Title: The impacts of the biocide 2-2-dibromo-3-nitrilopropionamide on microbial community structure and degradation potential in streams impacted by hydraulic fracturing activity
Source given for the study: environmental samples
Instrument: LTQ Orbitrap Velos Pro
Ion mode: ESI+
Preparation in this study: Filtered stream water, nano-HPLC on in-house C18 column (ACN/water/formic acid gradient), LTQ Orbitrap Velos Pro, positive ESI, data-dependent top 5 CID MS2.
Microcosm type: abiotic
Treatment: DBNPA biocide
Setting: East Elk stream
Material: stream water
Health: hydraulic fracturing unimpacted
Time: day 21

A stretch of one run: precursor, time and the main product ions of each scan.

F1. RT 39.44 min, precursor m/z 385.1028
peaks = [(334.728, 100), (335.229, 35), (376.270, 31), (234.178, 28), (314.712, 13), (368.076, 11), (353.207, 10), (193.138, 7), (302.196, 6), (312.738, 5), (284.186, 4), (184.170, 4), (202.107, 4), (367.093, 3)]

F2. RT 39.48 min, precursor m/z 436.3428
peaks = [(336.228, 100), (337.232, 52), (226.191, 50), (417.322, 33), (209.165, 24), (418.326, 23), (418.343, 21), (436.336, 18), (210.149, 17), (227.195, 14), (210.168, 7), (335.244, 6), (211.152, 5), (326.280, 4), (228.159, 4)]

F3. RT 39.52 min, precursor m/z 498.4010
peaks = [(481.340, 100), (482.324, 26), (337.213, 15), (355.224, 9), (255.171, 8), (354.240, 8), (471.356, 6), (372.287, 4), (244.203, 4), (354.277, 3)]

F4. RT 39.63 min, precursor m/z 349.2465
peaks = [(340.733, 100), (282.194, 44), (341.235, 36), (321.051, 31), (290.707, 25), (291.198, 23), (277.202, 21), (340.259, 13), (282.695, 10), (303.040, 7), (331.071, 7), (291.701, 6), (227.175, 6), (285.715, 5), (340.759, 5), (277.703, 5), (210.149, 4), (331.728, 4)]

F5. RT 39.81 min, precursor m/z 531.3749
peaks = [(496.066, 100), (514.075, 40), (487.310, 34), (439.092, 17), (523.818, 13), (196.907, 8), (487.276, 7), (487.098, 6), (412.484, 6), (382.857, 6), (415.013, 6), (217.936, 6), (169.929, 6), (332.218, 6), (232.789, 6), (291.834, 5)]

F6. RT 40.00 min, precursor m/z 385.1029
peaks = [(334.728, 100), (335.229, 37), (234.178, 27), (376.270, 13), (314.712, 10), (368.076, 9), (193.138, 7), (302.196, 5), (353.207, 5), (284.186, 4), (184.170, 4), (312.737, 3)]

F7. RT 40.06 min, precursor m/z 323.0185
peaks = [(304.024, 100), (323.019, 51), (305.027, 17), (295.024, 5), (251.034, 4)]

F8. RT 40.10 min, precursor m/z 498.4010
peaks = [(481.340, 100), (337.213, 20), (481.304, 17), (355.224, 15), (354.240, 11), (453.345, 11), (482.322, 8), (255.171, 8), (382.234, 7), (454.349, 6), (471.355, 6), (482.288, 5), (463.330, 5), (482.348, 5), (298.203, 4), (216.124, 4), (210.150, 4), (463.293, 4)]

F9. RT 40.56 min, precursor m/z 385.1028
peaks = [(334.728, 100), (335.229, 43), (234.178, 32), (368.077, 18), (376.269, 16), (376.744, 13), (314.712, 13), (326.718, 9), (353.207, 9), (193.138, 7), (284.186, 7), (302.196, 7), (375.262, 7), (367.222, 7), (340.733, 5), (375.764, 5), (202.107, 5), (184.170, 4)]

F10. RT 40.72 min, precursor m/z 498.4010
peaks = [(481.339, 100), (467.323, 45), (369.238, 45), (337.212, 39), (481.303, 19), (355.223, 15), (391.743, 13), (482.321, 12), (382.234, 10), (354.239, 10), (241.155, 10), (454.168, 10), (259.202, 9), (255.170, 6), (482.284, 6), (482.346, 5), (449.311, 5), (216.123, 5)]

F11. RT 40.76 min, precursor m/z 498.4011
peaks = [(453.167, 100), (481.340, 39), (453.346, 38), (383.238, 36), (391.744, 20), (480.332, 18), (382.233, 12), (337.213, 11), (355.239, 9), (409.023, 5), (435.304, 5), (470.372, 5), (244.205, 5), (153.989, 5), (397.948, 5), (338.215, 5), (452.331, 5), (274.176, 4)]

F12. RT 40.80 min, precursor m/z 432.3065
peaks = [(320.919, 100), (387.090, 82), (322.916, 65), (414.063, 48), (414.077, 46), (210.950, 18), (321.922, 14), (414.144, 14), (386.084, 12), (208.954, 12), (318.923, 11), (126.152, 6), (408.109, 5), (387.137, 5), (169.956, 5), (429.507, 5), (280.000, 5), (264.125, 5)]

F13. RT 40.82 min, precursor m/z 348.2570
peaks = [(339.251, 100), (321.051, 39), (343.307, 17), (243.170, 14), (303.040, 10), (331.071, 7), (226.144, 6), (267.866, 3)]

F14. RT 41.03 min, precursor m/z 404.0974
peaks = [(395.277, 100), (395.779, 49), (394.821, 35), (394.787, 31), (386.236, 23), (394.772, 19), (359.060, 16), (337.210, 16), (395.324, 11), (386.082, 10), (231.760, 9), (120.024, 8), (341.653, 7), (119.912, 7), (354.055, 7), (121.085, 7), (265.013, 6), (303.150, 6)]

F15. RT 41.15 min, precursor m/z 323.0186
peaks = [(323.019, 100), (304.024, 99), (305.028, 21), (295.024, 18), (251.034, 14)]

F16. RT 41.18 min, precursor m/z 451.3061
peaks = [(428.777, 100), (354.239, 58), (433.317, 28), (337.212, 4), (324.265, 4), (207.149, 4), (432.305, 3)]

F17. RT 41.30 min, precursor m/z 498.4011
peaks = [(481.339, 100), (391.744, 65), (337.213, 31), (481.302, 26), (392.247, 23), (355.224, 21), (354.240, 18), (454.169, 13), (302.196, 13), (482.345, 11), (382.236, 11), (482.318, 10), (255.171, 9), (454.348, 9), (482.285, 8), (372.250, 8), (216.124, 7), (481.102, 6)]

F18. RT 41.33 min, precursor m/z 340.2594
peaks = [(276.728, 100), (331.254, 69), (210.149, 24), (227.175, 17), (330.246, 16), (330.748, 14), (277.229, 9), (322.035, 7), (331.756, 6), (228.159, 5), (323.233, 5), (322.249, 4), (267.723, 3)]

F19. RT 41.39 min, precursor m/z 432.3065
peaks = [(320.919, 100), (387.090, 76), (322.916, 74), (414.079, 45), (414.063, 38), (210.950, 24), (208.953, 17), (318.923, 12), (321.922, 10), (209.165, 9), (120.024, 9), (386.087, 9), (336.226, 8), (319.925, 6), (396.069, 6), (375.052, 5), (411.369, 5), (226.039, 5)]

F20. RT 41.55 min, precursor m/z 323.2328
peaks = [(306.226, 100), (279.029, 32), (296.027, 25), (278.045, 17), (306.030, 15), (252.037, 15), (296.055, 10), (307.201, 8), (226.144, 8), (323.232, 7), (178.159, 7), (227.147, 5), (98.096, 5), (202.108, 4), (179.162, 4), (306.076, 4), (305.222, 4), (195.186, 4)]

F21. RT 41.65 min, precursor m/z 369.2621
peaks = [(337.212, 100), (360.257, 66), (351.069, 44), (305.730, 32), (210.149, 12), (296.725, 9), (350.066, 8), (351.251, 6), (227.175, 6), (228.159, 6), (242.175, 5)]

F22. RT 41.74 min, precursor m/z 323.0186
peaks = [(323.019, 100), (305.222, 81), (304.024, 68), (295.024, 19), (305.028, 15), (251.034, 14), (196.133, 3)]

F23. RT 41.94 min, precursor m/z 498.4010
peaks = [(391.745, 100), (481.340, 73), (453.345, 62), (453.166, 45), (480.307, 26), (337.213, 26), (480.355, 16), (354.241, 12), (355.224, 9), (291.193, 9), (470.370, 8), (409.024, 7), (282.246, 7), (211.989, 6), (405.328, 6), (442.943, 6), (165.173, 6), (435.338, 6)]

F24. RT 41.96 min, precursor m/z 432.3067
peaks = [(320.919, 100), (387.091, 84), (322.916, 66), (414.078, 55), (414.063, 51), (423.316, 18), (208.953, 17), (210.950, 17), (414.987, 16), (318.922, 15), (335.004, 14), (413.991, 12), (386.087, 10), (369.132, 8), (415.067, 7), (321.924, 7), (333.200, 6), (349.336, 5)]

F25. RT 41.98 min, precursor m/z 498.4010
peaks = [(481.338, 100), (391.743, 88), (482.322, 81), (392.245, 41), (337.212, 33), (354.238, 32), (481.302, 32), (216.123, 14), (355.223, 13), (467.324, 12), (244.202, 12), (392.747, 10), (372.285, 10), (382.234, 8), (454.346, 8), (227.175, 8), (481.105, 8), (298.201, 7)]

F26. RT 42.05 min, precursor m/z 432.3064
peaks = [(320.919, 100), (322.916, 70), (415.208, 43), (414.987, 19), (210.950, 15), (318.922, 12), (241.155, 12), (255.171, 11), (388.092, 11), (208.953, 9), (259.166, 8), (273.180, 5), (415.061, 5), (224.129, 5), (223.143, 4), (354.897, 4), (336.228, 4), (209.165, 4)]

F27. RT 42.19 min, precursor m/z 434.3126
peaks = [(334.728, 100), (336.228, 63), (417.323, 58), (209.165, 43), (226.191, 35), (384.736, 34), (210.149, 21), (326.280, 19), (202.108, 17), (284.185, 13), (234.178, 10), (325.297, 10), (166.159, 8), (322.916, 7), (416.087, 6), (335.243, 6), (318.220, 6), (347.736, 5)]

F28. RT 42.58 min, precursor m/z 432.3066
peaks = [(320.919, 100), (322.916, 65), (209.165, 40), (318.923, 14), (208.953, 13), (210.950, 10), (326.281, 10), (336.229, 8), (415.063, 6), (388.070, 6), (170.077, 5), (377.101, 5), (258.242, 5), (393.728, 5), (286.968, 5), (236.770, 5), (113.037, 5), (388.092, 4)]

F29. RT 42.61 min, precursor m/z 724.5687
peaks = [(707.470, 100), (681.491, 26), (689.461, 20), (608.403, 14), (337.212, 12), (580.408, 8), (594.416, 8), (680.420, 6), (498.365, 6), (563.381, 6), (706.000, 5), (611.487, 5), (598.412, 5), (413.324, 5), (451.805, 5), (382.238, 4), (669.465, 4), (349.118, 4)]

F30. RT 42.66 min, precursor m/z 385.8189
peaks = [(368.076, 100), (335.229, 20), (353.208, 16), (350.066, 7), (367.221, 6), (368.253, 4), (376.270, 4), (234.178, 3)]
